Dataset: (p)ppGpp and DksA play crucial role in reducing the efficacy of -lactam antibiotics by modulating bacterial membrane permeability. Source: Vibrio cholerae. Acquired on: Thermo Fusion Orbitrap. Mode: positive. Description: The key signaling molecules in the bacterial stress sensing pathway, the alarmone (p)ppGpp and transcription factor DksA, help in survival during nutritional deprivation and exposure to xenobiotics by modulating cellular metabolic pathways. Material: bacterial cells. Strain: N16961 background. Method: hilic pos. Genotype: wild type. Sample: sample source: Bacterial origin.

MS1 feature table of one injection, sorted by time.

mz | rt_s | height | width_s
836.646 | 264 | 1.6e4 | 46
796.784 | 264 | 1.6e4 | 60
754.926 | 264 | 1.5e4 | 9
842.638 | 264 | 1.4e4 | 48
845.596 | 264 | 1.3e4 | 51
178.134 | 264 | 1.2e4 | 9
752.929 | 264 | 1.1e4 | 27
684.203 | 264 | 1.1e4 | 246
884.497 | 264 | 9.6e3 | 53
750.240 | 264 | 9.2e3 | 21
779.849 | 264 | 8.7e3 | 41
389.095 | 264 | 7.5e3 | 23
436.775 | 264 | 6.5e3 | 11
420.801 | 264 | 5.9e3 | 11
266.753 | 266 | 1.3e4 | 100
323.299 | 266 | 6.9e3 | 16
338.688 | 268 | 6.3e4 | 103
361.712 | 268 | 2.8e4 | 69
402.212 | 268 | 1.9e4 | 14
118.069 | 268 | 6.9e3 | 14
499.596 | 268 | 6.8e3 | 28
233.079 | 268 | 6.5e3 | 16
123.092 | 269 | 1.1e4 | 213
207.159 | 269 | 9.9e3 | 179
176.093 | 269 | 7.0e3 | 51
292.994 | 271 | 2.1e4 | 12
356.120 | 271 | 1.4e4 | 16
366.926 | 271 | 1.2e4 | 11
604.468 | 271 | 8.1e3 | 51
329.173 | 271 | 8.0e3 | 12
381.217 | 271 | 7.4e3 | 73
137.944 | 271 | 7.1e3 | 110
277.020 | 271 | 6.7e3 | 7
676.403 | 271 | 6.0e3 | 27
315.931 | 273 | 1.6e4 | 21
482.559 | 273 | 1.5e4 | 71
219.134 | 273 | 1.3e4 | 20
226.024 | 273 | 8.8e3 | 21
564.481 | 273 | 8.4e3 | 60
493.604 | 273 | 8.3e3 | 53
622.439 | 273 | 8.2e3 | 50
678.400 | 273 | 8.1e3 | 7
394.076 | 273 | 7.9e3 | 16
515.570 | 273 | 7.7e3 | 16
293.175 | 273 | 7.7e3 | 11
540.518 | 273 | 7.6e3 | 21
585.508 | 273 | 7.2e3 | 30
248.097 | 273 | 6.8e3 | 25
615.740 | 273 | 6.7e3 | 12
556.491 | 273 | 6.6e3 | 39
267.172 | 273 | 6.2e3 | 25
333.986 | 275 | 4.0e4 | 16
241.998 | 275 | 2.7e4 | 21
247.217 | 275 | 2.7e4 | 11
391.944 | 275 | 1.3e4 | 18
636.416 | 275 | 1.2e4 | 44
393.941 | 275 | 1.0e4 | 16
189.890 | 275 | 6.3e3 | 48
200.997 | 275 | 6.0e3 | 14
543.804 | 275 | 5.8e3 | 7
180.102 | 277 | 4.1e4 | 18
103.054 | 277 | 2.2e4 | 20
318.012 | 277 | 1.9e4 | 20
616.447 | 277 | 1.3e4 | 27
557.781 | 277 | 1.1e4 | 16
465.877 | 277 | 1.0e4 | 21
548.506 | 277 | 8.9e3 | 62
411.913 | 277 | 8.1e3 | 16
631.713 | 277 | 7.9e3 | 14
690.380 | 277 | 7.7e3 | 25
409.272 | 277 | 7.7e3 | 91
559.778 | 277 | 7.3e3 | 9
375.887 | 277 | 7.2e3 | 14
373.889 | 277 | 7.2e3 | 18
149.060 | 277 | 6.8e3 | 16
389.863 | 277 | 6.2e3 | 14
204.087 | 278 | 9.0e4 | 14
222.097 | 278 | 4.5e4 | 14
244.079 | 278 | 4.4e4 | 16
483.848 | 278 | 2.0e4 | 16
186.076 | 278 | 2.0e4 | 12
335.983 | 278 | 1.8e4 | 18
138.055 | 278 | 1.7e4 | 12
481.851 | 278 | 1.6e4 | 20
773.858 | 278 | 1.5e4 | 43
118.065 | 278 | 1.4e4 | 39
694.374 | 278 | 1.2e4 | 62
192.040 | 278 | 1.0e4 | 32
268.104 | 278 | 9.9e3 | 34
708.351 | 278 | 9.5e3 | 14
299.957 | 278 | 9.2e3 | 16
541.807 | 278 | 8.8e3 | 12
710.348 | 278 | 8.6e3 | 14
632.421 | 278 | 8.5e3 | 25
317.928 | 278 | 7.8e3 | 11
600.473 | 278 | 7.8e3 | 50
638.413 | 278 | 7.2e3 | 20
633.711 | 278 | 6.4e3 | 7
407.918 | 280 | 3.1e4 | 20
409.916 | 280 | 2.3e4 | 20
467.874 | 280 | 1.5e4 | 18
728.463 | 280 | 9.4e3 | 112
485.846 | 280 | 9.3e3 | 16
190.823 | 280 | 7.2e3 | 39
229.155 | 282 | 7.2e4 | 27
333.300 | 282 | 2.9e4 | 294
256.070 | 282 | 1.0e4 | 7
354.226 | 282 | 9.5e3 | 134
572.614 | 282 | 7.0e3 | 7
133.086 | 282 | 6.2e3 | 18
232.902 | 284 | 6.9e4 | 11
306.834 | 284 | 6.7e4 | 11
268.878 | 284 | 6.4e4 | 12
290.860 | 284 | 5.1e4 | 12
247.094 | 284 | 5.1e4 | 101
216.928 | 284 | 4.9e4 | 11
308.832 | 284 | 3.8e4 | 11
382.764 | 284 | 3.7e4 | 11
364.793 | 284 | 3.6e4 | 11
380.767 | 284 | 3.6e4 | 11
270.876 | 284 | 3.0e4 | 11
366.790 | 284 | 2.9e4 | 11
252.904 | 284 | 2.7e4 | 11
178.972 | 284 | 2.6e4 | 9
292.858 | 284 | 2.4e4 | 9
440.723 | 284 | 2.2e4 | 9
388.884 | 284 | 1.8e4 | 7
274.886 | 284 | 1.7e4 | 9
234.900 | 284 | 1.6e4 | 9
454.699 | 284 | 1.5e4 | 16
721.507 | 284 | 1.5e4 | 23
243.060 | 284 | 1.4e4 | 14
438.725 | 284 | 1.4e4 | 7
530.629 | 284 | 1.3e4 | 7
326.837 | 284 | 1.2e4 | 9
348.819 | 284 | 1.1e4 | 7
590.585 | 284 | 1.1e4 | 9
532.627 | 284 | 1.1e4 | 7
516.653 | 284 | 1.1e4 | 7
219.076 | 284 | 1.1e4 | 20
254.902 | 284 | 1.0e4 | 9
146.060 | 284 | 8.8e3 | 20
442.720 | 284 | 8.7e3 | 9
839.289 | 284 | 8.2e3 | 7
298.097 | 284 | 7.7e3 | 84
145.076 | 284 | 7.3e3 | 14
451.173 | 284 | 6.6e3 | 9
222.113 | 284 | 6.6e3 | 18
150.006 | 284 | 6.0e3 | 20
188.071 | 285 | 8.2e4 | 20
157.076 | 285 | 2.4e4 | 21
456.697 | 285 | 2.0e4 | 14
196.944 | 285 | 1.6e4 | 9
458.694 | 285 | 1.4e4 | 9
281.009 | 285 | 1.3e4 | 12
588.588 | 285 | 1.3e4 | 9
514.655 | 285 | 1.2e4 | 7
384.762 | 285 | 1.1e4 | 9
718.539 | 285 | 1.1e4 | 61
175.087 | 285 | 1.1e4 | 11
692.513 | 285 | 1.0e4 | 34
350.816 | 285 | 9.6e3 | 9
604.562 | 285 | 9.2e3 | 7
360.213 | 285 | 9.2e3 | 12
424.749 | 285 | 8.9e3 | 7
574.611 | 285 | 8.3e3 | 9
354.941 | 285 | 7.9e3 | 18
189.052 | 285 | 7.4e3 | 55
106.065 | 285 | 7.2e3 | 51
738.528 | 285 | 6.6e3 | 16
586.591 | 285 | 6.5e3 | 7
159.092 | 287 | 7.4e4 | 20
297.058 | 287 | 3.1e4 | 214
162.076 | 287 | 2.9e4 | 11
218.092 | 287 | 1.1e4 | 14
144.066 | 287 | 1.1e4 | 14
133.099 | 287 | 8.2e3 | 11
107.086 | 287 | 8.2e3 | 108
115.088 | 287 | 6.4e3 | 9
116.053 | 289 | 1.8e4 | 190
286.176 | 289 | 6.6e3 | 23
158.082 | 291 | 1.0e4 | 14
359.156 | 291 | 8.8e3 | 13
525.281 | 291 | 8.1e3 | 36
81.070 | 291 | 7.9e3 | 39
130.065 | 291 | 7.5e3 | 14
545.850 | 293 | 3.7e4 | 14
527.879 | 293 | 2.2e4 | 14
603.808 | 293 | 1.7e4 | 16
679.738 | 293 | 1.1e4 | 13
509.873 | 293 | 9.1e3 | 13
183.063 | 293 | 8.9e3 | 13
511.905 | 293 | 8.5e3 | 13
362.974 | 293 | 7.6e3 | 105
79.029 | 293 | 7.4e3 | 91
360.011 | 294 | 7.5e4 | 14
433.943 | 294 | 7.1e4 | 14
380.014 | 294 | 4.1e4 | 16
469.920 | 294 | 1.8e4 | 14
460.962 | 294 | 1.8e4 | 14
417.969 | 294 | 1.7e4 | 14
753.011 | 294 | 1.5e4 | 9
693.715 | 294 | 1.5e4 | 13
643.102 | 294 | 1.3e4 | 11
677.741 | 294 | 1.2e4 | 14
453.946 | 294 | 1.1e4 | 13
156.052 | 294 | 9.4e3 | 11
755.009 | 294 | 8.7e3 | 9
828.942 | 294 | 8.2e3 | 9
305.303 | 294 | 7.4e3 | 11
358.368 | 294 | 6.5e3 | 36
605.147 | 296 | 4.4e4 | 13
342.152 | 296 | 3.8e4 | 14
543.853 | 296 | 3.2e4 | 16
285.096 | 296 | 3.2e4 | 14
567.191 | 296 | 2.8e4 | 13
344.037 | 296 | 2.4e4 | 14
282.083 | 296 | 2.1e4 | 14
547.847 | 296 | 1.7e4 | 14
621.780 | 296 | 1.6e4 | 14
300.094 | 296 | 1.6e4 | 13
471.917 | 296 | 1.6e4 | 14
382.011 | 296 | 1.5e4 | 14
679.079 | 296 | 1.5e4 | 9
423.007 | 296 | 1.4e4 | 14
695.712 | 296 | 1.3e4 | 13
153.054 | 296 | 1.3e4 | 13
531.873 | 296 | 1.1e4 | 13
601.811 | 296 | 1.1e4 | 13
605.806 | 296 | 1.0e4 | 13
288.094 | 296 | 1.0e4 | 13
507.876 | 296 | 9.7e3 | 11
681.076 | 296 | 9.5e3 | 9
419.967 | 296 | 8.7e3 | 11
627.129 | 296 | 8.3e3 | 7
338.050 | 296 | 7.8e3 | 9
589.173 | 296 | 7.5e3 | 7
769.645 | 296 | 7.5e3 | 7
826.945 | 296 | 6.9e3 | 7
184.047 | 296 | 6.6e3 | 9
444.988 | 296 | 6.6e3 | 9
513.902 | 296 | 6.3e3 | 11
244.111 | 298 | 4.4e4 | 14
529.876 | 298 | 2.7e4 | 16
619.782 | 298 | 2.3e4 | 16
323.052 | 298 | 2.3e4 | 16
434.313 | 298 | 1.5e4 | 43
283.091 | 298 | 1.5e4 | 13
320.039 | 298 | 1.4e4 | 14
617.785 | 298 | 1.4e4 | 13
215.125 | 298 | 1.3e4 | 228
272.099 | 298 | 1.3e4 | 13
202.144 | 298 | 1.2e4 | 21
153.041 | 298 | 1.1e4 | 18
359.984 | 298 | 9.0e3 | 145
137.107 | 298 | 7.2e3 | 105
334.303 | 298 | 7.2e3 | 21
751.673 | 298 | 6.6e3 | 14
227.043 | 300 | 6.4e4 | 9
182.118 | 300 | 1.0e4 | 25
167.107 | 300 | 9.7e3 | 14
139.123 | 300 | 6.5e3 | 27
110.060 | 300 | 6.2e3 | 30
277.062 | 302 | 3.8e4 | 11
146.118 | 302 | 1.2e4 | 11
274.886 | 302 | 8.4e3 | 7
374.229 | 302 | 8.1e3 | 7
689.495 | 302 | 6.9e3 | 36
125.071 | 302 | 6.6e3 | 110
145.134 | 302 | 6.3e3 | 7
208.014 | 303 | 3.1e4 | 13
315.018 | 303 | 1.9e4 | 9
111.067 | 303 | 7.7e3 | 45
166.123 | 305 | 5.8e4 | 7
398.169 | 305 | 4.2e4 | 11
618.444 | 305 | 2.4e4 | 23
380.672 | 305 | 1.9e4 | 21
620.442 | 305 | 1.6e4 | 21
189.123 | 305 | 1.1e4 | 7
696.371 | 305 | 1.0e4 | 80
678.400 | 305 | 7.9e3 | 16
600.473 | 305 | 7.8e3 | 20
400.642 | 305 | 6.8e3 | 18
102.034 | 305 | 6.8e3 | 20
291.775 | 305 | 6.2e3 | 20
101.096 | 305 | 6.1e3 | 34
334.693 | 307 | 6.6e4 | 103
470.579 | 307 | 4.6e4 | 27
484.556 | 307 | 3.6e4 | 25
242.284 | 307 | 2.6e4 | 110
297.181 | 307 | 2.3e4 | 12
378.675 | 307 | 2.3e4 | 23
315.192 | 307 | 2.0e4 | 12
122.097 | 307 | 1.9e4 | 11
436.125 | 307 | 1.8e4 | 11
169.037 | 307 | 1.7e4 | 105
353.147 | 307 | 1.6e4 | 11
297.240 | 307 | 1.5e4 | 146
116.107 | 307 | 1.0e4 | 20
191.887 | 307 | 9.3e3 | 16
880.502 | 307 | 9.1e3 | 32
885.457 | 307 | 7.4e3 | 18
419.671 | 307 | 6.8e3 | 18
342.683 | 307 | 6.4e3 | 16
99.055 | 307 | 5.9e3 | 36
282.279 | 307 | 5.9e3 | 36
436.634 | 307 | 5.9e3 | 11
320.717 | 309 | 6.5e4 | 101
316.309 | 309 | 5.7e4 | 9
318.720 | 309 | 4.9e4 | 25
96.922 | 309 | 4.5e4 | 170
322.714 | 309 | 4.1e4 | 101
100.112 | 309 | 2.8e4 | 20
631.611 | 309 | 2.5e4 | 7
115.087 | 309 | 2.3e4 | 9
452.608 | 309 | 2.1e4 | 30
304.743 | 309 | 1.7e4 | 23
324.711 | 309 | 1.4e4 | 23
692.377 | 309 | 1.3e4 | 21
602.470 | 309 | 1.3e4 | 23
192.175 | 309 | 1.2e4 | 59
167.118 | 309 | 1.2e4 | 9
238.173 | 309 | 1.1e4 | 7
450.611 | 309 | 9.2e3 | 98
226.180 | 309 | 8.4e3 | 69
908.384 | 309 | 8.4e3 | 11
674.406 | 309 | 6.4e3 | 16
472.576 | 310 | 2.5e4 | 103
340.685 | 310 | 2.5e4 | 29
634.418 | 310 | 1.3e4 | 21
184.072 | 310 | 1.0e4 | 7
166.107 | 310 | 1.0e4 | 14
506.547 | 310 | 8.6e3 | 12
432.614 | 310 | 6.8e3 | 14
517.143 | 312 | 8.2e4 | 7
394.649 | 312 | 5.5e4 | 27
198.087 | 312 | 4.8e4 | 9
219.134 | 312 | 3.5e4 | 7
392.652 | 312 | 2.9e4 | 25
300.192 | 312 | 1.9e4 | 45
134.118 | 312 | 1.6e4 | 11
225.196 | 312 | 1.6e4 | 283
548.506 | 312 | 1.2e4 | 21
824.666 | 312 | 1.1e4 | 36
182.058 | 312 | 1.0e4 | 7
331.198 | 312 | 1.0e4 | 7
268.831 | 312 | 9.4e3 | 21
306.740 | 312 | 9.2e3 | 50
906.387 | 312 | 6.1e3 | 12
229.155 | 314 | 7.3e4 | 9
244.787 | 314 | 5.2e4 | 101
468.582 | 314 | 4.6e4 | 27
481.400 | 314 | 4.3e4 | 7
488.551 | 314 | 2.4e4 | 27
398.644 | 314 | 2.1e4 | 27
466.585 | 314 | 1.9e4 | 23
526.540 | 314 | 1.3e4 | 23
530.535 | 314 | 1.1e4 | 29
490.548 | 314 | 1.0e4 | 29
141.102 | 314 | 8.7e3 | 7
569.534 | 314 | 8.4e3 | 18
230.810 | 314 | 7.5e3 | 20
430.617 | 314 | 6.2e3 | 16
246.145 | 314 | 6.0e3 | 7
118.065 | 314 | 6.0e3 | 11
410.623 | 316 | 5.5e4 | 27
140.068 | 316 | 2.9e4 | 11
260.161 | 316 | 2.6e4 | 9
544.512 | 316 | 2.6e4 | 25
414.618 | 316 | 2.4e4 | 27
562.483 | 316 | 1.6e4 | 21
794.787 | 316 | 1.5e4 | 11
815.717 | 316 | 1.4e4 | 14
156.984 | 316 | 1.4e4 | 30
861.570 | 316 | 1.2e4 | 30
172.851 | 316 | 1.2e4 | 107
822.669 | 316 | 1.2e4 | 12
604.468 | 316 | 1.1e4 | 29
224.793 | 316 | 1.1e4 | 21
845.596 | 316 | 1.1e4 | 27
857.576 | 316 | 1.0e4 | 20
222.796 | 316 | 1.0e4 | 29
298.726 | 316 | 9.9e3 | 20
882.499 | 316 | 9.7e3 | 14
820.672 | 316 | 9.2e3 | 20
841.601 | 316 | 8.9e3 | 11
540.517 | 316 | 8.8e3 | 27
866.525 | 316 | 8.6e3 | 12
178.123 | 316 | 8.6e3 | 84
887.454 | 316 | 8.4e3 | 16
622.439 | 316 | 8.3e3 | 23
423.666 | 316 | 7.2e3 | 20
412.621 | 318 | 4.7e4 | 27
396.647 | 318 | 4.3e4 | 100
486.553 | 318 | 3.9e4 | 25
116.891 | 318 | 3.7e4 | 108
408.626 | 318 | 3.1e4 | 25
542.514 | 318 | 2.5e4 | 21
560.486 | 318 | 2.1e4 | 21
454.605 | 318 | 2.1e4 | 27
